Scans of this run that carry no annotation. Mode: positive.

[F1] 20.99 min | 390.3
112.7:8 148.9:100 163.0:17 166.7:42 180.3:12 222.2:6 243.6:7 260.0:18 260.6:5 278.6:42 295.5:5 300.9:6 351.6:5 372.7:16 375.8:9 390.1:8

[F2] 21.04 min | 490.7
218.8:5 239.8:7 266.6:71 283.9:4 298.2:15 303.8:11 378.6:100 381.6:4 396.2:8 409.7:19 410.4:13 416.7:11 428.1:6 476.1:10 491.0:11

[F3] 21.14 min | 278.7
115.7:9 147.9:13 148.9:51 149.5:10 166.6:100 180.8:7 204.5:63 242.4:5 263.2:16 278.7:9

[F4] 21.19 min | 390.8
112.5:5 148.9:100 162.9:5 166.6:51 260.3:14 278.6:74

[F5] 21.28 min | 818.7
354.8:19 452.8:20 486.6:32 586.5:100 592.7:16 614.7:45 647.7:51 700.2:6 703.3:8 719.1:16 727.1:23 760.9:78 787.1:14 798.8:18 800.8:66 818.3:31

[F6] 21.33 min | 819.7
394.6:53 427.1:100 446.6:39 505.6:79 517.9:37 615.0:34 666.8:73 682.8:74 685.6:15 688.6:22 713.9:49 744.7:10 772.9:39 780.4:54 788.9:77 790.2:19 799.0:54 804.8:85 808.2:87 810.4:12 814.4:39

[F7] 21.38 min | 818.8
241.9:24 298.4:76 336.0:41 430.6:8 534.2:15 564.8:4 572.9:14 598.5:16 617.6:16 623.1:46 638.1:80 651.9:26 707.2:17 768.3:16 771.6:100 776.6:31 778.0:9 779.4:29 786.9:16 787.6:25 800.8:73 809.0:30 817.1:11 818.6:25

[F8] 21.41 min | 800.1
303.3:43 427.8:48 439.4:28 560.4:47 652.8:8 761.8:30 771.2:33 772.6:100 774.2:25 786.5:50

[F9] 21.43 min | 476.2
268.4:9 316.9:15 317.8:12 331.5:21 333.8:4 334.5:26 335.5:62 348.7:26 349.7:8 351.1:14 352.0:32 352.9:33 353.6:5 362.6:29 363.7:44 365.1:6 366.3:28 367.2:59 369.3:5 376.8:6 378.2:24 378.8:9 380.0:57 380.9:66 390.8:6 394.2:83 395.1:33 395.8:4 407.9:4 412.2:12 425.1:9 426.1:8 431.1:8 458.7:4 461.5:12 475.9:100

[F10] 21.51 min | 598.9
250.1:4 298.5:35 299.5:14 305.6:8 306.6:7 354.7:4 402.2:7 410.8:8 417.4:9 418.7:40 483.3:6 485.2:22 485.9:38 541.9:100 542.5:20 580.9:24 582.0:5 589.9:14 596.8:5 599.2:15

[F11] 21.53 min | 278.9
148.7:49 166.5:50 204.4:100 234.8:9 241.0:7 242.7:6 246.3:18 248.6:17 263.6:4 264.6:5 278.9:20

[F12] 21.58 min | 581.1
249.6:23 274.0:31 300.8:18 314.6:22 337.8:13 352.7:14 370.9:15 385.9:100 395.2:10 402.6:11 417.7:29 427.9:23 448.3:38 474.9:14 478.3:24 482.5:12 483.7:28 485.3:36 491.3:31 500.0:29 505.9:22 511.6:23 513.3:15 521.5:18 526.6:10 533.0:11 534.9:40 537.0:12 547.4:29 548.3:12 560.9:16 562.2:18 566.8:13 573.3:51 575.4:29 581.0:33

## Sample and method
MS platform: LCQ Advantage
Study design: Pseudomonas aeruginosa PA14 was grown with or without the bile acid taurolithocholic acid (TLCA) to see how it alters specialized metabolism. Extracts were separated into fractions A-G and analysed by tandem MS, with media-only and media plus TLCA controls.
Run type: medium control
Treatment: untreated
Data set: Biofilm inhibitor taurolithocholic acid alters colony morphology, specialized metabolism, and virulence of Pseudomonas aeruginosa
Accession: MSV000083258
